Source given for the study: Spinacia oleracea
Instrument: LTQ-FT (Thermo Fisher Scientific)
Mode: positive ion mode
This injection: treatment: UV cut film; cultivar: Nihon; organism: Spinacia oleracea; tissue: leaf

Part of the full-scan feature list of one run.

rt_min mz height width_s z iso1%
31.01 921.443 1.0e4 21 - -
31.07 691.087 1.9e4 39 - -
31.07 789.798 1.3e4 13 - -
31.07 1105.707 8.7e3 12 - -
31.19 653.151 1.1e4 7 - -
31.19 394.925 1.1e4 35 - -
31.21 789.837 1.5e4 9 - -
31.21 394.924 1.3e4 7 - -
31.21 460.746 1.0e4 7 - -
31.24 828.425 2.0e4 7 1 50
31.24 552.897 1.3e4 14 - -
31.24 1002.752 1.0e4 7 - -
31.24 502.634 8.5e3 10 - -
31.24 812.405 8.1e3 7 - -
31.27 1240.696 2.7e4 19 - -
31.27 1002.955 1.1e4 17 - -
31.27 995.956 9.3e3 9 - -
31.27 539.593 8.2e3 33 - -
31.30 827.632 1.9e4 19 3 91
31.30 614.309 1.9e4 12 - -
31.30 1002.552 1.5e4 14 - -
31.30 996.355 1.2e4 17 - -
31.30 1002.352 1.2e4 12 - -
31.30 996.159 1.2e4 7 - -
31.30 394.913 1.1e4 15 - -
31.30 425.291 1.1e4 12 - -
31.30 502.612 1.1e4 9 - -
31.30 460.730 1.1e4 10 - -
31.30 992.713 9.8e3 12 1 36
31.30 496.577 8.4e3 17 - -
31.33 1002.755 1.3e4 14 - -
31.33 308.001 1.1e4 21 - -
31.33 551.854 1.1e4 118 2 47
31.33 539.601 1.0e4 46 - -
31.36 789.826 1.9e4 10 - -
31.36 1241.699 1.7e4 17 - -
31.36 993.113 1.4e4 17 - -
31.36 827.464 1.4e4 21 3 178
31.36 394.919 1.3e4 14 - -
31.36 1382.160 1.3e4 26 - -
